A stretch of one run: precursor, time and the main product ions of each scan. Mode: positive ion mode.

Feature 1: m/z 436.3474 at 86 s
261.230 3
324.973 5
382.324 4
391.284 100
391.961 5
418.052 13
419.033 10
423.027 7
428.154 9

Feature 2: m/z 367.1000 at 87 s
117.131 4
175.164 7
233.215 8
291.290 6
309.008 100
331.340 5
339.278 4
340.171 35
348.713 6
349.339 10

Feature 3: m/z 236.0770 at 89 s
122.975 9
180.921 16
195.052 16
209.923 4
218.202 15
219.114 100
227.191 4

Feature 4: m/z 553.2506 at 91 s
307.203 4
438.189 4
485.302 5
495.241 100
528.181 5
535.109 15
536.102 4
536.710 5

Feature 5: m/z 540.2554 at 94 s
201.103 9
331.135 11
369.187 19
377.097 8
387.198 40
409.122 26
433.158 48
439.135 9
465.185 87
495.196 100

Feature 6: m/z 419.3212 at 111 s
127.122 100
245.175 28
275.228 34
299.298 22
301.349 32
327.007 17
375.208 34
384.366 32
401.279 55
401.969 17

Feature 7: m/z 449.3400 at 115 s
284.945 14
377.232 10
386.229 20
391.366 10
393.113 100
404.911 16
407.121 16
431.000 89
432.023 36
433.132 22

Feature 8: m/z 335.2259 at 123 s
149.016 27
205.091 90
223.119 34
229.189 22
290.889 41
294.108 17
313.196 23
317.232 100
318.247 24
326.816 16

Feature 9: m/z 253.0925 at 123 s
98.928 6
98.985 19
99.028 7
138.994 12
144.014 6
164.960 7
213.851 7
229.926 100
239.921 13
253.092 12

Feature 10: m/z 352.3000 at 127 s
115.065 17
261.130 18
263.075 12
294.147 38
307.297 30
310.086 12
316.050 25
334.172 100
335.082 47
338.911 20

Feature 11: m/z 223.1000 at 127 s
106.906 11
164.959 100
170.927 6
182.970 14
196.968 5
207.034 4
209.014 4

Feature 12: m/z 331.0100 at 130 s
174.934 3
176.974 9
252.953 100
254.038 5
255.015 48
275.279 6
295.230 4
313.174 18
321.828 6

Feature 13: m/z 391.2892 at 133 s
148.984 67
167.008 21
261.067 17
279.063 100
297.246 4
328.066 5
333.344 4
347.409 4
355.184 4
373.652 17

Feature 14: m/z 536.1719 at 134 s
149.046 41
167.057 19
221.085 6
223.066 10
239.099 6
281.053 42
299.064 100
344.980 18
359.031 13
415.041 44

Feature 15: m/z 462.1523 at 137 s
225.023 12
279.114 13
400.902 10
404.368 23
407.151 16
418.113 18
440.385 18
444.273 100
445.254 82
446.476 13

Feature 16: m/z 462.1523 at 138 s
227.876 12
342.846 6
377.846 9
407.115 9
417.214 9
433.208 11
444.209 59
445.096 100
448.331 17
453.387 17

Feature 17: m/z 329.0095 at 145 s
174.998 11
177.103 5
250.995 46
252.942 100
268.304 6
273.223 4
311.091 3

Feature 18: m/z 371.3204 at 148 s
129.008 24
147.032 14
241.075 27
259.124 60
313.146 9
329.017 9
353.400 17
354.159 16
355.066 100
355.876 13

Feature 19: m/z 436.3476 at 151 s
315.342 7
322.943 14
323.890 17
324.935 8
325.866 7
391.185 100
416.683 7
417.869 20
419.196 24
428.005 37

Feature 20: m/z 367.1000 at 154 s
175.141 7
233.186 5
308.235 11
309.017 100
323.080 4
340.045 38
345.190 6
349.116 15
350.013 7

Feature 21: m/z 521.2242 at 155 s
165.170 11
200.164 11
357.926 13
403.000 12
459.121 11
462.306 12
463.177 24
503.096 100
504.382 100
505.345 16

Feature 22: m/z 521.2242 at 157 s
427.217 14
461.188 15
475.367 10
478.251 13
483.663 23
501.446 13
503.026 31
504.197 100
511.613 10
512.753 30

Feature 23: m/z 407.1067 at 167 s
177.061 11
227.001 3
325.090 4
344.849 4
351.049 100
377.140 6
384.816 5
389.201 13
399.222 4

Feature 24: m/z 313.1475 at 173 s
148.988 14
173.060 14
183.126 37
205.059 78
253.280 27
257.103 49
267.292 16
268.970 19
281.239 15
295.196 100

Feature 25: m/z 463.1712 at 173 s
148.122 6
211.216 5
275.011 44
276.014 17
351.044 11
352.049 8
352.117 6
378.099 5
407.105 27
408.109 100

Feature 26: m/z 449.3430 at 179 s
325.105 8
358.180 11
393.133 100
403.246 6
407.496 14
412.756 16
429.026 8
431.034 22
432.209 9
433.280 16

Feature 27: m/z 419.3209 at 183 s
71.060 21
127.061 61
148.852 27
275.064 62
293.132 37
337.765 25
359.052 37
374.654 42
401.255 100
402.069 50

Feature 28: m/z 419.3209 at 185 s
275.164 49
341.268 28
347.107 21
361.096 40
375.922 17
383.324 26
387.090 16
401.152 100
402.219 51
403.301 25

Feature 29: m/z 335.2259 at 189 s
149.140 46
166.112 15
195.235 29
205.139 95
223.155 100
263.168 16
283.147 17
299.345 26
317.147 43
326.264 27

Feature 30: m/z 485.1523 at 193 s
321.964 30
390.831 29
412.001 24
441.904 29
450.476 26
453.120 30
455.235 94
467.145 100
468.211 62
476.692 60

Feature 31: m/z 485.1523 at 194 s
352.409 14
368.768 14
379.839 16
387.220 26
393.021 25
422.929 22
425.262 19
462.655 15
466.985 95
468.299 100

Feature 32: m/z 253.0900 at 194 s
98.986 22
100.928 8
146.999 9
162.172 10
186.988 8
192.213 9
211.201 9
220.021 10
229.926 100
248.881 10

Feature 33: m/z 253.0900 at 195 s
147.125 8
174.987 18
176.962 23
189.063 11
195.094 9
197.067 13
207.215 12
217.107 24
221.081 12
235.223 100

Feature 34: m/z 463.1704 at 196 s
147.118 4
275.011 40
351.043 16
377.097 3
407.106 100
463.169 66

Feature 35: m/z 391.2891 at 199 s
113.151 29
149.001 100
167.054 14
261.023 25
279.133 90
328.277 6
373.325 10
374.339 15
375.451 8
381.732 7

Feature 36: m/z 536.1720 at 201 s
149.046 46
167.057 20
221.087 7
223.066 11
239.098 7
281.054 40
299.065 100
344.978 16
359.033 18
415.041 48

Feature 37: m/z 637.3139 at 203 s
98.935 5
242.095 5
344.053 4
352.994 5
393.087 14
427.398 5
499.134 5
525.184 33
581.247 100
637.315 15

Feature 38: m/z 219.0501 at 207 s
77.103 6
140.950 100
145.182 3
191.161 13
201.127 18
216.064 6

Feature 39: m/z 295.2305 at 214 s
207.009 21
227.181 7
235.107 10
249.187 22
259.206 12
263.315 19
277.162 94
278.179 100
285.875 55
286.699 9

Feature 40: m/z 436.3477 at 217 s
322.096 11
322.922 16
323.860 8
324.967 9
347.172 8
391.212 100
391.821 8
392.892 14
418.082 29
418.977 22

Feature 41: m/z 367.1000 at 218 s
117.133 3
175.080 5
233.164 3
308.894 100
322.220 4
340.081 36
349.091 16
350.128 4
361.000 3

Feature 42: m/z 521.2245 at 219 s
271.295 10
436.192 8
451.222 9
476.334 12
491.383 13
503.186 44
504.332 100
507.251 8
511.795 16
512.510 20

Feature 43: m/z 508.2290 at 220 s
423.044 11
427.281 22
462.480 12
463.280 100
466.875 11
473.752 12
490.300 20
491.106 75
495.043 13
499.309 23

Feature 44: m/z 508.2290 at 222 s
332.096 19
463.184 41
464.206 39
465.338 19
471.946 35
478.970 23
481.515 20
490.373 100
491.164 63
492.264 18

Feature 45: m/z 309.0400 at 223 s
117.058 42
175.126 42
233.251 30
237.084 22
249.099 21
273.231 14
274.154 14
277.027 23
280.270 13
291.098 100

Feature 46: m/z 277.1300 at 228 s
164.192 11
173.120 30
189.171 12
203.042 95
219.251 15
231.085 27
235.286 39
249.163 32
259.234 100
260.221 52

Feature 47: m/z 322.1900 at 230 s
90.922 14
98.984 16
104.984 18
295.028 21
304.028 100

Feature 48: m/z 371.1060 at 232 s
129.011 24
147.052 17
241.095 11
259.175 56
299.173 9
326.064 6
329.053 5
352.273 5
353.170 23
355.028 100

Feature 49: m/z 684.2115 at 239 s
341.058 11
355.041 14
429.095 100
429.742 5
651.230 3
666.861 6

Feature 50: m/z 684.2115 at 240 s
221.236 4
341.063 14
355.173 16
429.076 100
429.802 3
639.003 4
640.430 4
662.474 6
666.306 5
667.452 6

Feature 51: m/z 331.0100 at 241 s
98.985 100
108.046 34
110.150 4
129.103 5
150.059 5
154.029 4
174.994 10
176.990 11
192.012 5

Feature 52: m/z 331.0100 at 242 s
108.098 8
134.143 6
175.043 14
176.993 33
252.966 100
255.038 66
271.018 6
285.132 8
313.099 41
314.263 13

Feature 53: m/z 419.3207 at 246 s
149.021 19
275.174 54
287.257 19
347.868 23
356.234 15
360.880 26
373.104 17
376.273 23
401.004 100
402.147 49

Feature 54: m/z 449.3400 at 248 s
109.131 13
363.803 16
389.944 24
393.163 100
414.245 18
415.283 11
418.019 12
431.093 29
432.171 95
440.810 30

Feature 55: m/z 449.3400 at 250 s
299.267 17
347.324 14
386.183 17
393.094 100
403.281 18
405.054 21
406.015 14
431.012 42
432.066 60
433.215 53

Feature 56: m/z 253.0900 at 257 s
94.121 4
98.986 5
120.983 7
138.994 11
164.960 4
206.853 4
213.849 9
228.967 4
229.926 100
239.922 15

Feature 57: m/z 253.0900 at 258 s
157.183 8
177.036 20
193.102 17
195.235 22
210.788 17
217.204 23
225.092 13
234.261 8
235.209 100
238.759 15

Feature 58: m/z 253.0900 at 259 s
109.097 12
152.107 11
153.028 10
175.034 52
177.061 37
195.070 39
211.175 10
217.153 49
217.764 11
235.098 100

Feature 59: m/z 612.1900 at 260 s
355.096 47
356.092 15
357.095 100
358.064 5
527.019 6
567.942 5
579.351 7
590.945 5
594.510 15
595.218 9

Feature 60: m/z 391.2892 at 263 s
148.959 100
167.108 18
261.054 24
279.175 79
373.339 6
374.104 4

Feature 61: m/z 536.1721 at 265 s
149.046 42
167.057 18
221.086 10
223.066 7
281.054 49
299.065 100
341.018 7
344.978 18
359.032 16
415.040 43

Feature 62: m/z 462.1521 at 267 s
234.200 10
260.120 9
367.113 6
420.204 6
430.454 12
440.887 6
444.110 28
445.223 100
446.132 10
449.047 6

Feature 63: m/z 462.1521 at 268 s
229.122 8
377.054 8
381.059 11
399.241 6
409.146 10
412.097 6
417.170 7
428.188 11
445.171 100
453.864 11

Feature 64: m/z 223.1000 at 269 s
106.906 3
116.878 3
158.986 3
164.959 100
182.970 11
196.968 5
205.158 5
207.037 4
213.851 3
214.931 6

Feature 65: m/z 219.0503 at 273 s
141.078 100
148.182 7
149.078 7
152.940 8
159.164 10
163.129 15
191.195 9
201.114 12
201.963 14
202.892 5

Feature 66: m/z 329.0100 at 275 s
98.985 100
116.054 5
174.994 19
176.991 14
253.001 3
268.266 6
329.013 3

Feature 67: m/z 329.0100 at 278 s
174.949 15
176.986 5
251.004 46
252.927 100
254.158 3
268.264 8
284.353 4
311.086 8

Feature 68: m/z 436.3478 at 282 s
322.906 3
324.914 3
378.024 4
391.235 100
391.929 6
409.291 5
418.292 11
419.090 11
420.145 4

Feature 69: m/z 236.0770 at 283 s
108.121 8
166.018 8
176.958 4
195.142 24
207.189 5
208.156 6
209.850 9
218.146 8
219.164 100

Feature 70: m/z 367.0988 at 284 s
117.159 16
175.206 8
233.051 8
251.293 16
291.269 7
309.029 100
322.066 5
340.035 56
349.099 36
350.087 10

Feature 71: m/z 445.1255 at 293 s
341.086 4
384.379 6
427.115 17
428.258 12
429.112 100
437.008 9

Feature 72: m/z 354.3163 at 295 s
103.108 100
175.109 43
241.221 4
266.966 39
279.259 5
296.270 4
308.156 4
309.241 8
325.114 6
336.204 17

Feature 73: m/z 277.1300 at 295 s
95.089 5
168.213 4
180.906 4
182.122 4
197.010 5
203.105 5
224.942 5
245.120 100
259.207 8
260.213 8

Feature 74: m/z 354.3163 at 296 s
103.094 100
175.114 47
221.218 7
267.006 30
293.976 7
309.123 8
334.286 7
336.252 23
337.233 52
339.121 12

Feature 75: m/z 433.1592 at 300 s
215.067 8
222.974 10
245.000 13
279.051 33
320.956 43
322.898 7
377.032 100
377.907 5
387.188 6
388.171 19

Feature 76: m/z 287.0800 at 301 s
98.985 3
125.001 5
160.978 6
162.975 3
177.069 100
222.971 4
224.968 7
287.084 88

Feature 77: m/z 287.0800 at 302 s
149.088 5
177.047 100
213.183 8
217.216 12
219.149 7
225.075 11
241.200 5
269.288 53
270.195 9
278.724 7

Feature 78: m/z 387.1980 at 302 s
175.017 11
231.080 7
275.071 9
331.134 100
387.197 15

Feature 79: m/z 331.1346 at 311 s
83.030 10
101.050 4
174.994 65
181.032 7
227.085 7
231.038 37
253.017 4
275.057 100
313.298 4

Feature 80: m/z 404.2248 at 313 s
137.880 20
241.100 16
252.931 25
317.124 24
341.293 27
360.991 22
368.360 21
369.357 15
386.245 100
387.102 24

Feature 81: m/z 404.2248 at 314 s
136.954 18
219.149 13
280.111 14
303.199 19
341.295 35
359.024 35
360.209 19
362.091 12
386.136 100
387.329 37

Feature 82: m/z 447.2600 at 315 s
141.125 22
289.216 24
307.200 12
385.262 11
387.207 21
388.200 81
405.288 10
429.112 100
430.233 26
431.194 81

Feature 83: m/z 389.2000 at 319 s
331.132 3
332.138 32
333.140 100
389.203 38

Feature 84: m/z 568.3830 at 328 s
182.181 100
322.098 4
329.188 4
504.971 4
523.183 5
524.282 8
550.145 14
551.085 17
554.045 4
559.652 10

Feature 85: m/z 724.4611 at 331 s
309.256 13
338.280 21
393.416 12
524.201 17
632.107 11
639.121 20
695.481 11
706.120 39
706.989 100
707.931 24

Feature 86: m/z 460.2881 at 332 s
110.129 5
119.087 100
135.081 28
142.121 5
201.022 6
331.133 20
345.330 6
387.196 17
410.473 5

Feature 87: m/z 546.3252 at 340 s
142.092 14
160.118 21
214.111 4
370.932 4
483.179 4
500.276 4
511.397 6
514.271 5
528.347 73
529.343 100

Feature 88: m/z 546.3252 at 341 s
160.102 12
407.660 5
484.274 7
503.074 8
511.330 8
515.605 6
527.031 7
528.328 60
529.387 100
530.096 13

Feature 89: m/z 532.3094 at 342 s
128.061 15
146.134 20
398.846 17
431.363 18
432.458 9
487.397 83
497.362 13
514.313 100
515.445 23
525.995 13

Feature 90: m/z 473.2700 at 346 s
285.265 24
388.993 30
415.455 24
430.166 55
451.300 34
453.013 42
455.265 100
456.328 83
463.951 48
464.988 74

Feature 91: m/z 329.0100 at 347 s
98.985 100
174.994 24
176.992 10
187.114 6
252.997 4
268.266 13

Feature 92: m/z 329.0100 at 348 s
174.996 10
176.965 8
187.079 9
250.923 55
252.974 100
268.264 14
269.081 10
293.136 4
301.286 4
311.111 24

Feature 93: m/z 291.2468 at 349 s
105.034 4
121.030 14
123.026 1
179.073 1
197.062 6
198.061 1
213.057 3
274.219 14
275.222 1
291.246 100

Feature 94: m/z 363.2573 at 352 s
99.128 24
149.053 31
177.043 8
247.090 100
301.938 9
304.274 11
307.190 9
318.989 13
341.327 11
345.116 61

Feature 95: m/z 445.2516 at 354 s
239.091 5
337.298 8
400.353 5
409.319 6
427.216 32
429.052 100
436.127 7

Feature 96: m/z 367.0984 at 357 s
117.078 5
174.935 7
233.180 9
251.085 6
291.892 5
308.311 10
308.979 100
322.360 8
340.064 50
349.211 39

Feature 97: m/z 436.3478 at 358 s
229.073 7
323.026 7
324.920 21
341.145 7
391.284 100
392.210 8
395.220 7
418.233 19
419.185 20
427.138 15

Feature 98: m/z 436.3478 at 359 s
322.845 6
343.755 6
351.255 5
373.220 12
378.916 9
380.225 6
391.295 100
392.005 7
392.699 6
427.733 10

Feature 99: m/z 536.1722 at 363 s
149.046 42
167.057 20
221.086 11
223.065 8
239.099 8
281.054 41
299.065 100
344.979 19
359.031 15
415.042 49

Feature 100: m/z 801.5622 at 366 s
203.126 27
219.203 100
583.304 23
669.891 20
679.372 20
699.234 40
745.737 18
756.731 18
783.617 28
784.531 40

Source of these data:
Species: Mus musculus
Mass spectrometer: LTQ Orbitrap Velos
Preparation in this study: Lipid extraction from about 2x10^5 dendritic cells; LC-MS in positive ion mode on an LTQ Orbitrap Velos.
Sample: material: dendritic cells; treatment: West Nile virus wild type (WNV-NY); time: 4 h; method: lipidomics, positive mode, LTQ Orbitrap Velos
Data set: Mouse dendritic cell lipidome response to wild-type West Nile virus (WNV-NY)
